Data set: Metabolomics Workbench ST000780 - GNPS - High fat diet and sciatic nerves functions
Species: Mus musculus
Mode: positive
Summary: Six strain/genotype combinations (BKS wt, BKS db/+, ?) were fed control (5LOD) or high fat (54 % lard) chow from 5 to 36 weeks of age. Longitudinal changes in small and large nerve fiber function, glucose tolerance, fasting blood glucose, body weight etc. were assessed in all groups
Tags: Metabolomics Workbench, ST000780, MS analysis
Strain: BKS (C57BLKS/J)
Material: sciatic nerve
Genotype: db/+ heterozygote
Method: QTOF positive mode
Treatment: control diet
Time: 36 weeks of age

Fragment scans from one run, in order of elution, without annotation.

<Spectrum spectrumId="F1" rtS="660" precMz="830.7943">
<masses>830.7943 813.7697 689.6439 559.5421 557.5267 535.5436 533.5282 531.5109 184.0744</masses>
<heights>100 12 9 50 5 6 76 6 3</heights>
</Spectrum>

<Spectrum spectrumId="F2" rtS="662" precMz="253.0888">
<masses>253.0903 195.0369 152.9892 134.9790 116.9686 88.9372 59.0633</masses>
<heights>10 100 3 6 81 3 49</heights>
</Spectrum>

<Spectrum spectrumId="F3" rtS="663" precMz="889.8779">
<masses>872.8156 618.5906 617.5845 616.5724 604.5370 603.5333 602.5226 601.5196 592.5735 591.5707 590.5585 589.5554 574.4905 573.4867 562.5299</masses>
<heights>36 24 11 4 11 6 16 8 99 49 100 52 6 3 3</heights>
</Spectrum>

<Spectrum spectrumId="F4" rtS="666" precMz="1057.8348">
<masses>1057.8390 1040.9995 998.8113 998.7488 997.8525 997.8221 997.7743 989.8372 963.8444 939.8108 937.8090 786.7561 758.7555 686.5900 195.0363 116.9676</masses>
<heights>100 12 4 3 5 5 6 4 6 3 7 8 3 2 82 5</heights>
</Spectrum>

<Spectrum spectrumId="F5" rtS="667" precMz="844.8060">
<masses>844.7985 827.7799 827.7148 659.5953 599.5002 573.5613 573.4848 571.5455 571.4706 559.5436 549.5627 547.5441 547.4733 545.5261 545.4558 184.0740</masses>
<heights>81 10 6 11 5 38 34 6 3 3 7 73 22 18 5 100</heights>
</Spectrum>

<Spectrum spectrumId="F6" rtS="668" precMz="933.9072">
<masses>930.8580 916.8395 662.6160 661.6127 660.6003 659.5969 636.6010 635.5992 634.5818 633.5799 632.5682 631.5655 606.5522 605.5497 604.5372 603.5337 578.5228 577.5185 576.5070 575.5020 265.2539</masses>
<heights>7 11 15 6 31 13 18 8 100 70 37 19 32 19 69 47 14 9 20 13 3</heights>
</Spectrum>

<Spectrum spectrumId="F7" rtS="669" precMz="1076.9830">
<masses>1076.9723 1059.9891 1059.9457 1058.9354 1029.8346 1016.7993 991.8729 882.7569 881.7443 831.7349 805.7238 803.7099 777.7006 577.5176 575.5037 551.5023 549.4846 547.4731 523.4731 521.4709 521.4507 195.0347</masses>
<heights>100 2 3 2 1 2 1 10 2 3 1 20 4 11 5 13 36 13 7 3 4 3</heights>
</Spectrum>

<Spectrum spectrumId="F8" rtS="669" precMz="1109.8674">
<masses>1109.8669 195.0368 116.9690</masses>
<heights>96 100 5</heights>
</Spectrum>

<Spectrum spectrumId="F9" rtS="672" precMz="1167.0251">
<masses>1167.0243 1163.2433 1150.0594 1150.0244 1149.9897 1131.9437 1085.8529 895.7728 893.7586 884.7717 881.7592 869.7559 867.7420 853.7128 851.7347 849.7434 780.5870 615.5338 613.5197 611.5043 603.5313 601.5192 599.5024 589.5175 587.5051 585.4863 577.5248 575.5024 573.4955 530.3257 389.3090 237.0831 195.0355</masses>
<heights>100 1 1 1 1 1 2 11 11 1 3 12 24 1 1 1 3 2 5 1 3 6 3 2 6 3 1 3 2 2 1 3 1</heights>
</Spectrum>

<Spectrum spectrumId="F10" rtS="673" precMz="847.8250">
<masses>830.7983 830.7271 789.6239 662.6169 604.5333 602.5222 591.5699 577.5178 576.5760 576.5052 575.5750 575.5008 574.5667 574.4902 573.4886 565.5552 550.5603 550.4894 549.4864 548.5460 548.4734 547.5455 547.4725 184.0743</masses>
<heights>4 15 8 20 4 14 16 4 35 100 13 58 8 42 18 15 4 35 18 33 43 17 22 5</heights>
</Spectrum>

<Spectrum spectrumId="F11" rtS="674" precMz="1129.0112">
<masses>1129.0067 1111.9873 857.7571 855.7430 837.7275 831.7346 829.7267 603.5352 601.5191 599.5013 577.5167 575.5028 573.4877 549.4877 547.4735</masses>
<heights>100 4 7 33 2 2 13 10 10 4 12 20 14 3 2</heights>
</Spectrum>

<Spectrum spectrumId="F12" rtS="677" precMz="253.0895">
<masses>253.0921 195.0371 134.9791 116.9684 114.9516 59.0633</masses>
<heights>10 100 7 81 3 44</heights>
</Spectrum>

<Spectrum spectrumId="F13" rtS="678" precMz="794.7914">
<masses>794.7928 777.6989 735.5441 577.6020 577.5194 563.5778 551.4917 549.5576 549.4888 535.5460 523.4724 521.5291 521.4524 495.4367 479.4780 451.4642 264.2680 211.2071</masses>
<heights>86 4 3 3 11 3 5 42 45 20 29 100 33 12 4 4 3 3</heights>
</Spectrum>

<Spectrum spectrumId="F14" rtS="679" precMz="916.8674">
<masses>916.8586 899.8408 645.6166 643.6021 619.6013 617.5858 601.5187 589.5569 575.5016</masses>
<heights>73 23 17 11 100 69 18 3 5</heights>
</Spectrum>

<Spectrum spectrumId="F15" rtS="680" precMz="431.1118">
<masses>431.1142 237.0835 195.0360 134.9781 116.9674</masses>
<heights>8 100 72 4 18</heights>
</Spectrum>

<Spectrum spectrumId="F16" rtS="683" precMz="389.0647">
<masses>389.0649 371.0544 195.0362 134.9787 116.9682</masses>
<heights>6 18 100 4 29</heights>
</Spectrum>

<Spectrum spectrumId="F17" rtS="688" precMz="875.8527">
<masses>858.7626 690.6450 604.5375 603.5330 602.5218 601.5182 578.5204 577.5156 576.5739 576.5061 575.5732 575.5016</masses>
<heights>14 25 42 19 45 23 36 23 13 100 7 53</heights>
</Spectrum>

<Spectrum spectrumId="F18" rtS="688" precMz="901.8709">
<masses>884.7726 619.6005 604.5374 603.5322 602.5222 601.5181 184.0721 59.0627</masses>
<heights>17 3 48 26 100 49 5 4</heights>
</Spectrum>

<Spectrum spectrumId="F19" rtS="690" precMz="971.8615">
<masses>954.8958 953.8619 953.8320 872.7108 674.6514 673.6497 672.6392 671.6334 646.5994 645.6088 644.6093 643.6050 630.5543 602.5179 601.5222 184.0712</masses>
<heights>35 4 3 37 100 35 76 31 4 6 13 4 8 17 8 4</heights>
</Spectrum>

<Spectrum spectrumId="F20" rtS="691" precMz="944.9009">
<masses>944.8933 927.8727 673.6463 671.6323 647.6321 645.6171 617.5852 603.5317 575.5012</masses>
<heights>69 20 22 15 31 100 5 11 8</heights>
</Spectrum>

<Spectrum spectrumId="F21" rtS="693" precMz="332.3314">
<masses>332.3319 315.1256 314.2719 248.1584 247.0269 240.2688 223.0573 212.0338 207.0404 195.0326 173.0526 149.0615 119.0946 119.0822 105.0354 100.1188 91.0696 91.0546 58.0744 58.0671</masses>
<heights>100 1 1 1 1 14 2 1 1 3 1 10 1 2 2 2 1 7 1 1</heights>
</Spectrum>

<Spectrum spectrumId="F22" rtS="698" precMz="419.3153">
<masses>384.3101 366.3218 365.3203 359.0688 337.0126 314.9807 293.1736 275.1819 275.1631 255.0542 254.9832 195.0359 149.0235 127.1499 116.9685 85.1029 80.9481 71.0927 71.0868 57.0743</masses>
<heights>47 14 7 10 3 29 19 12 34 9 6 48 100 9 12 12 7 4 16 13</heights>
</Spectrum>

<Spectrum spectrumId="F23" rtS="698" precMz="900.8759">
<masses>883.7689 603.6022 603.5336 601.5176 184.0733</masses>
<heights>15 3 51 100 5</heights>
</Spectrum>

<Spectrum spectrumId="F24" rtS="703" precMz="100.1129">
<masses>100.1144 83.0877 55.0575 53.0416</masses>
<heights>54 73 100 3</heights>
</Spectrum>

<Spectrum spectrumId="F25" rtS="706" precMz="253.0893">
<masses>253.0907 195.0364 134.9783 116.9686 114.9526 59.0631</masses>
<heights>11 100 8 79 3 47</heights>
</Spectrum>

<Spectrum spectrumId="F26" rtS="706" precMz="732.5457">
<masses>732.5511 617.5981 591.5789 591.5453 394.3049 393.2999 392.2932 341.3010 341.2939 340.2929 339.2947 184.0737 125.0009</masses>
<heights>100 2 2 4 1 2 4 3 2 11 7 35 1</heights>
</Spectrum>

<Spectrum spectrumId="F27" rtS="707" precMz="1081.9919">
<masses>1081.9836 1064.9061 980.9557 951.8500 925.8481 893.6440 887.8081 887.7340 879.7210 845.6840 784.7244 783.7186 783.5459 782.7184 782.6941 782.5684 781.6968 769.7171 602.5963 602.5218 599.4995 530.4871 528.4787 527.4799 502.4687 499.4608 266.2474 265.2489 263.2380 237.2252 237.0830 196.0400 195.0353 184.0730 116.9652 59.0623</masses>
<heights>100 1 1 5 1 2 1 9 1 5 10 2 2 3 2 1 1 4 1 1 1 1 4 2 1 1 1 3 2 1 1 2 16 2 1 1</heights>
</Spectrum>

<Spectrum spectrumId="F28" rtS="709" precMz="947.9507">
<masses>930.8900 676.6674 674.6516 673.6475 660.5983 659.5930 648.6348 647.6321 620.6042 619.6008 604.5374 603.5316 592.5745 578.5203 577.5156</masses>
<heights>26 3 32 12 10 4 100 41 79 42 5 3 5 5 4</heights>
</Spectrum>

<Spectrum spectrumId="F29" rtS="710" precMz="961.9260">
<masses>961.9164 958.8098 951.9222 951.8835 951.8528 944.8030 926.7943 903.7408 886.8455 879.7384 689.6360 687.6293 674.6544 662.6439 662.6118 661.6073 604.5405 603.5258 575.5187 59.0628</masses>
<heights>100 1 1 1 1 1 1 2 1 20 1 2 1 1 1 1 1 1 1 5</heights>
</Spectrum>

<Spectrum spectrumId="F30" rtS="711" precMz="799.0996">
<masses>799.1039 605.0754 587.0623 411.0474 217.0184</masses>
<heights>16 33 4 100 62</heights>
</Spectrum>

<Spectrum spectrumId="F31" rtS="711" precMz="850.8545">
<masses>591.6079 579.5264 578.5236 577.5907 577.5192 576.5090 563.5774 551.5017 550.4909 549.5604 549.4868 535.5457 521.5302 507.5159</masses>
<heights>12 7 5 20 100 8 14 47 6 4 4 9 6 4</heights>
</Spectrum>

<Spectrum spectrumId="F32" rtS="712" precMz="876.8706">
<masses>859.7772 691.6503 605.6225 605.5430 603.6052 603.5342 602.5248 591.6068 589.5911 579.5268 577.5846 577.5187 576.5074 575.4996 561.5600 549.5605 547.5449 533.5292</masses>
<heights>4 3 39 5 8 63 3 8 12 4 15 100 8 6 8 3 9 12</heights>
</Spectrum>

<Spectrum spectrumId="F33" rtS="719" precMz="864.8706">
<masses>864.8703 782.5649 619.6345 605.6232 591.6048 591.5342 577.5909 577.5182 565.5197 563.5754 549.5608 535.5430 521.5274 507.5092</masses>
<heights>100 4 3 14 62 4 28 3 4 10 15 24 12 3</heights>
</Spectrum>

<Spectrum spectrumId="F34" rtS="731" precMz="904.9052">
<masses>904.8959 887.8791 887.8004 633.6538 631.6377 631.5641 619.6379 617.6219 605.6207 605.5437 604.5373 603.6047 603.5341 591.6056 589.5912 577.5938 577.5189 575.5764 563.5766 561.5593 549.5608 547.5432 533.5288</masses>
<heights>100 5 3 20 7 4 8 11 34 68 37 3 26 4 12 4 5 18 4 38 4 8 4</heights>
</Spectrum>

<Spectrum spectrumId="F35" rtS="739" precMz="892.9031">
<masses>892.9016 857.7031 845.6719 833.6091 827.6811 827.6592 810.5978 709.6074 687.6243 633.6501 619.6368 605.6221 605.5400 593.5460 591.6092 591.5247 577.5879 577.5118 563.5743 549.5615 535.5449 521.5297 327.3276 59.0626</masses>
<heights>100 1 1 6 2 1 3 5 2 5 38 26 2 3 6 1 9 2 30 30 12 3 1 4</heights>
</Spectrum>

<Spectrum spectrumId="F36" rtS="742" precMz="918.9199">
<masses>918.9171 901.8921 831.5881 647.6685 645.6536 633.6523 631.6393 619.6373 619.5588 617.6247 605.6228 603.6052 603.5336 591.6067 589.5905 577.5953 575.5753 563.5768 561.5601 547.5453 535.5493 533.5258 59.0628</masses>
<heights>100 5 5 9 6 3 5 24 2 3 2 5 1 3 18 2 34 5 13 5 1 1 4</heights>
</Spectrum>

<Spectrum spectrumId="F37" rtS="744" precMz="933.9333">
<masses>933.9203 930.9067 907.7722 875.7131 858.7659 851.7104 661.6105 651.5470 651.5189 646.6612 634.6492 634.5826 633.5768 632.6491 632.5714 631.5726 623.5285 606.5601 606.5403 605.5366 604.5338 603.5442 590.5850 589.5830 578.5847 578.5154 576.5979 576.5034 100.1128 59.0627</masses>
<heights>100 1 1 5 1 10 1 1 1 1 1 7 6 1 3 2 1 1 1 2 3 2 1 1 1 1 1 1 2 7</heights>
</Spectrum>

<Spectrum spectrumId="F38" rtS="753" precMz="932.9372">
<masses>932.9352 915.9114 874.7152 661.6843 659.6714 647.6714 645.6517 633.6546 633.5776 632.5616 631.6442 631.5698 619.6371 617.6235 605.6210 605.5489 603.6072 603.5360 591.6015 589.5920 577.5870 575.5768 563.5757 561.5606 549.5663 547.5484</masses>
<heights>100 5 6 4 4 2 6 11 7 2 2 1 1 5 2 3 10 2 2 42 4 16 2 11 1 3</heights>
</Spectrum>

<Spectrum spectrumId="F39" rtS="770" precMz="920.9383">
<masses>920.9362 903.9075 861.6338 838.6743 835.6661 833.5956 776.5888 661.6905 647.6685 633.6536 619.6393 605.6247 591.6077 577.5920 563.5762 549.5610 535.5466 59.0632</masses>
<heights>100 1 2 2 8 3 2 1 14 11 5 5 16 36 33 15 8 2</heights>
</Spectrum>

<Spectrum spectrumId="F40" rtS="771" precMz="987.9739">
<masses>987.9790 905.7528 902.7518 880.7689 880.7228 837.6498 632.6413 623.4982 184.0777 100.1143 59.0629</masses>
<heights>100 16 1 1 1 1 1 1 1 1 6</heights>
</Spectrum>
